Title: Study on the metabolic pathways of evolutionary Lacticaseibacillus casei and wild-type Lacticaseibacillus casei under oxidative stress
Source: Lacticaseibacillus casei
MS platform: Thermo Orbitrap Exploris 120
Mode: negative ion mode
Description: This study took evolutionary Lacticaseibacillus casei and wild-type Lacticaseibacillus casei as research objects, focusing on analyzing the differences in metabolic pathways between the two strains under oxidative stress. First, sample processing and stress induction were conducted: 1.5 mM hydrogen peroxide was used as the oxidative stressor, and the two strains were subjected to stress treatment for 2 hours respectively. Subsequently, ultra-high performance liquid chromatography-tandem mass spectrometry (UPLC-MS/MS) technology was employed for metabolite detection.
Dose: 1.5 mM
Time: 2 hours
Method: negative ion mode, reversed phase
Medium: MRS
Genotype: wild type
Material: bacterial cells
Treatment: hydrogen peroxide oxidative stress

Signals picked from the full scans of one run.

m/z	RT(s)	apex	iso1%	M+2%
806.3337	186	2.9e6	39	12
658.3048	186	8.5e5	38	-
322.1413	186	7.3e5	-	-
617.2614	186	6.7e5	41	-
657.3222	186	6.4e5	-	-
800.8307	186	6.3e5	112	-
781.3526	186	5.2e5	58	-
590.2702	186	4.4e5	-	-
844.9015	186	4.4e5	87	-
286.1774	187	1.0e6	-	-
724.3648	187	6.7e5	-	-
143.0350	187	6.3e5	-	-
849.3764	187	4.3e5	102	-
245.1145	187	3.3e6	11	-
992.3969	187	1.5e6	51	14
549.2795	187	8.0e5	24	-
336.1568	187	6.6e5	-	-
358.1985	187	6.3e5	-	-
308.1255	187	4.4e5	-	-
501.2319	187	2.2e6	24	7
624.3003	187	1.8e6	32	-
557.2566	187	7.8e5	27	-
332.1256	187	6.9e5	-	-
464.1924	187	5.3e5	-	-
640.2951	187	1.7e6	31	-
611.3164	187	1.7e6	24	-
300.1931	187	5.2e5	-	-
815.8359	187	5.0e5	64	-
501.1640	187	4.6e5	34	-
330.2036	187	4.4e5	-	-
525.2322	187	4.3e5	-	-
258.1461	188	3.0e6	12	-
826.3594	188	1.7e6	45	16
259.1301	188	9.7e5	-	-
875.4292	188	5.4e5	43	-
752.3584	188	5.2e5	-	-
602.2802	188	5.2e5	-	-
865.8862	188	5.2e5	88	-
893.9003	188	5.1e5	80	-
201.1246	188	4.7e5	-	-
750.3058	188	8.2e5	36	-
357.2508	188	6.9e5	-	-
314.1360	188	6.3e5	-	-
667.3422	188	4.9e5	-	-
511.2522	188	4.1e5	-	-
355.1624	188	1.6e6	18	-
374.1727	188	8.6e5	-	-
394.1620	188	7.2e5	38	-
535.2267	188	6.8e5	-	-
600.3003	188	5.4e5	-	-
902.4015	188	4.6e5	71	-
456.1742	188	1.3e6	22	-
403.1838	188	8.2e5	-	-
775.3501	188	6.6e5	66	-
251.1138	188	6.2e5	-	-
727.3272	188	5.6e5	-	-
293.1509	188	5.6e5	-	-
540.2301	188	5.4e5	-	-
568.2380	188	5.3e5	-	-
792.8338	188	5.1e5	91	-
360.1413	188	4.7e5	-	-
449.2044	188	4.6e5	-	-
989.4354	188	4.0e5	-	-
330.1673	189	2.2e6	-	-
302.1723	189	1.4e6	14	-
387.1892	189	8.5e5	-	-
610.2491	189	7.9e5	23	-
560.2595	189	7.0e5	27	-
372.2138	189	6.2e5	-	-
736.3645	189	5.3e5	46	-
160.0617	189	4.3e5	-	-
500.2360	189	3.9e5	-	-
515.2474	189	3.9e5	-	-
551.6877	189	2.4e6	54	-
682.2584	189	1.8e6	33	-
288.1567	189	1.6e6	13	-
320.1618	189	1.4e6	19	-
324.1303	189	9.0e5	-	-
263.0806	189	8.2e5	-	-
183.1140	189	7.7e5	-	-
431.1951	189	5.7e5	-	-
512.2730	189	4.2e5	-	-
614.2796	189	3.3e6	29	-
841.3779	189	2.2e6	112	-
373.2088	189	8.6e5	-	-
420.1416	189	7.2e5	-	-
389.1927	189	7.1e5	-	-
334.1412	189	6.5e5	-	-
629.2788	189	6.5e5	-	-
788.8476	189	6.2e5	94	-
332.1830	189	5.1e5	-	-
668.2894	189	4.4e5	64	-
837.4122	189	4.4e5	45	-
762.3503	190	2.4e6	41	14
378.1670	190	1.2e6	25	-
460.2051	190	9.9e5	46	-
470.2623	190	9.7e5	-	-
161.0821	190	8.4e5	-	-
541.2271	190	7.5e5	-	-
292.1305	190	6.7e5	-	-
552.2431	190	5.9e5	-	-
273.1094	190	4.6e5	-	-
728.3612	190	4.5e5	-	-
226.1199	190	4.4e5	-	-
660.3128	190	4.3e5	46	-
265.1196	190	4.3e5	-	-
350.1720	190	4.1e5	-	-
965.4710	190	2.2e6	45	14
638.2801	190	2.2e6	33	-
426.2358	190	1.9e6	19	-
251.1039	190	1.3e6	-	-
484.2060	190	6.7e5	-	-
459.2467	190	6.4e5	-	-
235.1090	190	5.5e5	-	-
589.2604	190	5.2e5	81	-
414.2719	190	4.5e5	-	-
705.2950	190	4.0e5	-	-
316.1516	190	3.1e6	-	-
341.1830	190	2.0e6	16	-
342.1306	190	1.4e6	-	-
835.3591	190	9.9e5	43	-
470.1901	190	9.7e5	21	-
412.1840	190	8.3e5	-	-
612.3000	190	5.8e5	-	-
993.4662	190	5.3e5	70	-
634.2473	190	4.0e5	-	-
409.2457	190	2.2e6	21	-
388.1726	190	2.0e6	15	-
937.9129	190	1.5e6	106	-
336.1203	190	1.1e6	-	-
457.2295	190	9.4e5	-	-
679.3057	190	8.6e5	34	-
855.3861	190	8.4e5	50	-
697.3169	190	7.9e5	34	18
386.2042	190	6.8e5	-	-
881.4018	190	5.4e5	85	-
815.3709	190	4.4e5	65	-
569.2582	191	2.4e6	32	-
784.3490	191	1.6e6	34	-
577.2263	191	8.6e5	26	-
408.1414	191	5.6e5	-	-
316.1879	191	5.5e5	-	-
556.2616	191	1.2e6	-	-
278.1149	191	1.1e6	-	-
360.1776	191	7.7e5	-	-
807.4019	191	7.6e5	-	-
389.0728	191	7.5e5	-	-
431.1785	191	7.0e5	-	-
344.2189	191	6.0e5	-	-
393.1412	191	5.9e5	-	-
682.3543	191	5.6e5	-	-
584.3046	191	5.3e5	-	-
502.2158	191	2.9e6	22	-
484.2415	191	2.1e6	26	-
344.1827	191	1.8e6	15	-
543.2426	191	1.5e6	16	-
366.1308	191	1.5e6	19	-
829.3704	191	1.3e6	54	15
469.2418	191	1.1e6	21	-
711.3310	191	1.1e6	37	-
427.2200	191	9.7e5	-	-
903.3858	191	9.5e5	47	25
260.1042	191	8.6e5	-	-
920.4131	191	8.3e5	48	16
710.3491	191	7.5e5	-	-
622.3210	191	4.8e5	-	-
587.2683	191	4.7e5	-	-
671.3015	192	1.3e6	31	-
308.1254	192	6.9e5	-	-
391.1386	192	4.3e5	-	-
329.1830	192	4.1e5	-	-
369.1780	192	2.5e6	18	-
632.2691	192	1.2e6	31	-
298.1411	192	1.1e6	-	-
978.4549	192	7.3e5	45	23
555.2785	192	6.5e5	-	-
559.6848	192	5.5e5	55	-
372.1413	192	4.9e5	-	-
401.2404	192	4.1e5	-	-
328.1516	192	2.1e6	18	-
259.1301	192	1.9e6	13	-
376.1878	192	1.2e6	30	-
627.3119	192	8.2e5	-	-
293.1146	192	6.1e5	-	-
542.2136	192	5.8e5	48	-
358.1984	192	4.9e5	-	-
783.3543	192	4.3e5	-	-
608.3055	192	1.4e6	37	-
664.2688	192	1.2e6	27	-
885.9023	192	1.2e6	113	-
628.2929	192	9.6e5	34	-
387.2247	192	5.9e5	-	-
560.2392	192	4.8e5	-	-
674.3009	192	4.1e5	-	-
406.1259	192	4.0e5	-	-
604.2471	193	1.7e6	32	11
470.2259	193	1.5e6	26	-
786.3654	193	9.4e5	41	-
322.1411	193	6.7e5	-	-
598.2848	193	6.1e5	-	-
544.2643	193	4.1e5	-	-
445.1950	193	4.1e5	-	-
604.2777	193	1.4e6	29	-
693.3225	193	1.2e6	32	-
735.2252	193	7.4e5	34	-
718.8196	193	6.7e5	77	-
729.3437	193	6.0e5	37	-
397.2457	193	6.0e5	-	-
712.3071	193	4.9e5	78	-
601.3030	193	4.0e5	-	-
541.2626	193	1.9e6	24	-
229.1559	193	1.4e6	-	-
261.0882	193	1.4e6	16	-
343.1987	193	1.1e6	15	-
372.2139	193	8.5e5	-	-
274.1200	193	8.0e5	-	-
483.2572	193	5.5e5	-	-
427.2561	193	4.5e5	-	-
998.4579	193	4.1e5	91	-
691.2353	194	2.7e6	30	7
279.0988	194	2.1e6	16	-
456.2466	194	2.1e6	21	-
474.2210	194	1.1e6	-	-
385.1731	194	9.0e5	-	-
415.2201	194	7.8e5	-	-
527.2472	194	7.8e5	25	-
443.1931	194	6.1e5	-	-
201.1246	194	6.0e5	-	-
685.3144	194	5.5e5	-	-
596.2721	194	5.0e5	47	-
431.2148	194	5.0e5	-	-
557.2599	194	4.4e5	-	-
600.3002	194	4.3e5	-	-
356.1464	194	2.8e6	15	-
454.2306	194	8.5e5	22	-
778.3448	194	7.8e5	46	-
550.2506	194	7.0e5	49	-
691.3059	194	6.9e5	29	-
459.2100	194	4.5e5	-	-
529.2269	194	4.2e5	-	-
677.3635	194	4.2e5	-	-
884.4017	194	2.3e6	45	-
608.2249	194	1.4e6	26	-
614.3520	194	6.9e5	30	-
556.2743	194	6.1e5	-	-
314.2087	194	4.2e5	-	-
369.2144	194	2.3e6	20	-
355.1987	194	2.2e6	19	-
509.2733	194	2.1e6	27	-
633.2904	194	2.0e6	41	-
495.2229	194	8.9e5	-	-
866.3764	194	5.2e5	104	-
754.3778	194	5.2e5	37	-
420.1415	194	4.2e5	-	-
555.2427	194	3.9e5	-	-
569.2945	195	2.9e6	33	7
679.3425	195	5.7e5	46	-
553.3001	195	4.5e5	-	-
804.3633	195	4.4e5	-	-
475.2235	195	3.2e6	23	-
222.0773	195	2.4e6	13	-
158.0824	195	1.9e6	-	-
284.1618	195	1.7e6	16	-
350.1358	195	1.1e6	17	-
209.0456	195	8.3e5	-	-
809.8782	195	7.0e5	79	-
314.1725	195	6.2e5	-	-
397.1252	195	5.9e5	-	-
401.2045	195	5.4e5	-	-
405.1777	195	3.9e5	-	-
901.9067	195	3.9e5	-	-
246.1349	195	1.1e6	15	-
407.1571	195	8.7e5	24	-
284.1254	195	8.7e5	-	-
156.1031	195	7.4e5	-	-
380.1465	195	6.6e5	-	-
437.1794	195	4.6e5	-	-
344.2191	195	4.4e5	-	-
320.1617	195	4.4e5	-	-
844.8663	196	1.2e6	49	-
812.3813	196	1.2e6	35	13
552.2315	196	8.2e5	34	-
292.1305	196	6.9e5	-	-
656.3628	196	4.3e5	-	-
663.3007	196	1.6e6	41	-
336.1203	196	9.8e5	18	-
934.4665	196	8.5e5	44	-
751.3280	196	8.5e5	37	-
499.2164	196	8.1e5	31	-
657.2746	196	7.7e5	42	-
457.1945	196	6.8e5	-	-
293.1509	196	5.5e5	-	-
509.2382	196	4.8e5	-	-
371.1939	196	4.5e5	-	-
553.2633	196	4.1e5	-	-
640.2956	196	3.3e6	30	-
369.1780	196	1.5e6	17	-
364.1282	196	1.4e6	15	32
413.2044	196	6.6e5	-	-
585.2533	196	6.3e5	-	-
864.4604	196	5.6e5	53	-
780.8524	196	5.4e5	80	-
501.1837	196	4.8e5	-	-
74.7046	196	4.2e5	-	-
71.3683	196	4.0e5	-	-
638.2797	196	1.6e6	53	-
596.3053	196	1.4e6	30	-
303.0625	196	1.3e6	19	-
298.1774	196	1.1e6	18	-
997.4607	197	1.3e6	51	-
426.1994	197	1.2e6	19	-
385.2092	197	1.0e6	16	-
954.4578	197	8.8e5	47	-
397.2210	197	5.8e5	-	-
457.2430	197	4.6e5	-	-
566.2940	197	4.1e5	-	-
251.0676	197	3.9e5	-	-
261.1246	197	3.1e6	19	-
472.2418	197	2.8e6	23	-
833.4194	197	9.5e5	55	-
513.2682	197	7.8e5	-	-
539.2480	197	5.5e5	-	-
295.1400	197	5.4e5	-	-
78.1456	197	4.7e5	-	-
470.2614	197	4.7e5	-	-
280.0829	197	4.1e5	-	-
715.3303	197	4.0e5	-	-
710.3494	197	3.9e5	-	-
580.3104	197	3.1e6	32	6
776.3959	197	1.4e6	45	14
365.1566	197	9.0e5	-	-
829.3873	197	7.9e5	51	-
371.2665	197	7.5e5	-	-
900.9513	197	6.0e5	93	-
523.2524	197	5.6e5	-	-
594.3261	197	5.5e5	-	-
498.2213	197	5.1e5	-	-
567.2407	197	4.3e5	-	-
344.1464	197	3.9e5	-	-
877.4439	197	2.7e6	53	13
326.2088	197	2.0e6	18	-
514.2160	197	1.0e6	32	-
551.2838	197	6.4e5	24	-
729.3946	197	5.1e5	38	-
656.2905	197	5.1e5	-	-
600.2648	197	4.7e5	-	-
667.3426	198	2.2e6	33	-
343.1987	198	1.5e6	19	-
314.2087	198	1.3e6	-	-
628.3113	198	1.3e6	42	-
738.3800	198	1.3e6	39	-
216.0878	198	1.2e6	-	-
448.2302	198	1.0e6	21	-
330.2036	198	8.3e5	-	-
308.1352	198	8.0e5	-	-
852.8641	198	5.7e5	96	-
438.2363	198	5.7e5	-	-
403.1724	198	4.7e5	-	-
315.0658	198	4.5e5	-	-
230.1148	198	4.1e5	-	-
451.1474	198	2.1e6	21	13
683.3713	198	1.1e6	36	-
716.3487	198	7.3e5	41	47
667.3060	198	7.2e5	-	-
473.2254	198	6.5e5	25	-
867.4245	198	5.1e5	46	-
801.8942	198	4.7e5	92	-
399.2250	198	4.5e5	-	-
622.3210	198	4.5e5	47	-
722.3007	198	1.4e6	32	-
741.3422	198	1.3e6	41	-
754.3388	198	7.0e5	30	-
350.1722	198	6.5e5	-	-
901.4032	198	5.3e5	67	-
717.8361	198	5.3e5	65	-
796.3866	198	5.2e5	39	-
698.2536	198	4.9e5	38	-
566.2590	198	4.2e5	-	-
442.1944	198	4.0e5	-	-
381.1780	199	2.9e6	20	-
440.2517	199	2.0e6	19	-
342.1671	199	1.5e6	16	-
455.0977	199	9.8e5	-	-
240.1356	199	9.4e5	-	-
995.9552	199	7.1e5	89	-
571.2741	199	6.3e5	28	-
215.1039	199	6.0e5	-	-
517.2422	199	5.6e5	-	-
444.2463	199	5.1e5	-	-
989.5084	199	4.7e5	61	-
771.3721	199	4.7e5	-	-
528.2323	199	4.6e5	35	-
341.1466	199	4.0e5	-	-
712.8388	199	4.0e5	-	-
293.1145	199	2.9e6	24	-
862.4440	199	2.6e6	42	-
425.2048	199	2.5e6	-	-
452.2155	199	2.0e6	-	-
836.8695	199	5.3e5	121	-
429.1994	199	4.7e5	-	-
